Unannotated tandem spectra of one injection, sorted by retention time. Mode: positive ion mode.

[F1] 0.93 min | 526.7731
{84.081, 8; 86.095, 9; 110.071, 49; 129.103, 8; 171.078, 6; 178.136, 23; 187.107, 5; 203.102, 100; 204.108, 6; 215.140, 4; 223.156, 30; 233.148, 4; 240.136, 5; 251.150, 11; 299.147, 4; 344.173, 4; 361.199, 8; 376.188, 6; 411.729, 19; 412.229, 6; 416.729, 4; 424.716, 15; 425.218, 5; 425.724, 9; 426.227, 5; 474.252, 6; 517.775, 4; 526.772, 59}

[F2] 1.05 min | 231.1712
{81.025, 6; 84.082, 22; 86.096, 100; 87.102, 23; 88.101, 8; 116.072, 55; 117.076, 12; 130.090, 9; 132.101, 34; 139.086, 13; 141.106, 14; 142.106, 23; 147.113, 14; 154.999, 10; 186.098, 11; 209.137, 10; 211.792, 7; 226.951, 7; 231.175, 100}

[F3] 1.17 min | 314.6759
{84.082, 12; 86.096, 45; 120.080, 36; 129.104, 16; 130.057, 11; 130.090, 14; 131.136, 11; 132.096, 12; 143.119, 100; 144.119, 24; 147.115, 11; 155.080, 16; 158.091, 13; 159.077, 28; 171.087, 10; 171.110, 20; 175.108, 17; 197.109, 17; 215.138, 12; 216.144, 15; 226.120, 12; 230.120, 21; 232.144, 10; 235.149, 16; 269.124, 15; 298.146, 16; 303.091, 15; 304.165, 16}

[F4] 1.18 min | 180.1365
{84.081, 100; 105.071, 6; 106.990, 4; 108.080, 4; 121.058, 3; 122.060, 4; 125.106, 8; 129.101, 19; 130.088, 8; 130.965, 5; 138.099, 4; 147.122, 3; 152.148, 12; 159.067, 7; 168.073, 4; 170.068, 7; 176.999, 5; 178.133, 5}

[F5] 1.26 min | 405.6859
{102.057, 28; 120.082, 47; 127.094, 37; 128.072, 28; 130.044, 42; 136.078, 41; 138.055, 42; 141.066, 97; 141.102, 47; 143.079, 78; 153.102, 34; 155.082, 73; 156.104, 36; 159.078, 79; 171.079, 83; 181.050, 28; 187.072, 60; 187.110, 100; 203.113, 37; 244.136, 55; 258.149, 37; 325.151, 29; 330.669, 29; 346.179, 48; 347.186, 34; 351.234, 28; 377.714, 28; 403.747, 28}

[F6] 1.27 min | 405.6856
{86.097, 65; 87.097, 35; 96.081, 58; 102.032, 37; 102.055, 66; 120.079, 83; 129.107, 35; 130.052, 44; 142.047, 66; 143.081, 61; 159.079, 100; 171.078, 94; 173.097, 37; 183.995, 39; 187.071, 83; 187.106, 55; 197.106, 39; 229.151, 40; 269.132, 57; 313.179, 39; 331.805, 35; 346.145, 35; 350.088, 39; 351.682, 37; 356.082, 41; 371.133, 35; 381.175, 58; 389.680, 35}

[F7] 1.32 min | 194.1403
{86.096, 100; 95.058, 11; 98.062, 9; 100.103, 12; 112.087, 13; 116.072, 22; 132.091, 19; 133.053, 11; 135.039, 18; 138.066, 11; 139.054, 10; 141.061, 11; 144.086, 12; 147.969, 13; 148.019, 10; 149.025, 9; 151.042, 11; 157.110, 26; 175.120, 43; 180.102, 21; 185.100, 14; 186.105, 18}

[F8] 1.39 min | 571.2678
{110.070, 5; 112.086, 7; 113.069, 4; 115.087, 7; 127.088, 9; 129.102, 6; 136.073, 4; 143.083, 10; 155.084, 12; 158.089, 10; 167.084, 14; 171.076, 5; 185.056, 16; 187.108, 29; 188.107, 4; 215.109, 5; 235.106, 4; 240.101, 5; 255.146, 14; 260.124, 5; 268.096, 5; 312.166, 5; 368.169, 6; 373.211, 11; 375.122, 5; 385.180, 5; 417.188, 7; 571.265, 100}

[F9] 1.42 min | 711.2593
{129.104, 28; 138.091, 17; 139.086, 59; 140.010, 17; 151.092, 19; 155.071, 19; 167.081, 100; 174.018, 17; 183.076, 20; 197.087, 29; 199.106, 21; 210.129, 17; 227.104, 26; 229.115, 33; 250.117, 17; 270.107, 19; 296.124, 26; 321.158, 82; 344.183, 68; 413.201, 37; 414.209, 31; 478.195, 18; 511.176, 16; 534.787, 16; 576.174, 22; 595.274, 52; 613.280, 67; 711.262, 60}

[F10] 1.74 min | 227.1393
{84.082, 7; 86.058, 16; 86.097, 26; 88.968, 11; 114.053, 9; 131.041, 12; 131.068, 11; 140.003, 7; 143.960, 9; 148.958, 9; 149.023, 9; 154.155, 9; 171.108, 9; 181.119, 6; 181.944, 5; 186.944, 12; 197.172, 13; 199.133, 8; 199.179, 10; 200.024, 10; 214.075, 7; 219.005, 5; 227.141, 100}

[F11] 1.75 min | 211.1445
{86.096, 7; 98.060, 6; 103.078, 8; 104.051, 6; 114.094, 6; 125.066, 4; 139.134, 6; 154.068, 6; 155.151, 10; 155.999, 10; 160.014, 4; 174.993, 7; 175.099, 7; 181.062, 8; 181.148, 6; 182.090, 5; 193.153, 4; 194.076, 4; 194.107, 7; 211.146, 100}

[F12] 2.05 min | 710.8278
{86.062, 12; 91.042, 13; 143.078, 14; 147.080, 26; 155.077, 27; 211.085, 14; 227.142, 20; 244.131, 18; 255.115, 15; 282.110, 13; 284.134, 12; 302.098, 15; 317.148, 15; 387.245, 14; 409.166, 13; 434.200, 12; 450.182, 16; 481.138, 14; 492.750, 15; 626.290, 17; 646.800, 100; 646.865, 13; 647.297, 73; 647.811, 23; 703.297, 12; 708.321, 14; 708.361, 15; 710.826, 60}

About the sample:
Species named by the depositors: Homo sapiens
Mass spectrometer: maXis
Study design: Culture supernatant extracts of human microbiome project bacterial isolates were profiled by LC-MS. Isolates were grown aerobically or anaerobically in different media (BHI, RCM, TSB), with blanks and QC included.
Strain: Lactobacillus iners LEAF 3008A-a
Medium: brain heart infusion broth
Extract: SPE, 100% methanol elution
Method: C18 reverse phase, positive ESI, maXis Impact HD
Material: culture supernatant
Setting: aerobic
Data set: HMP cultures full set
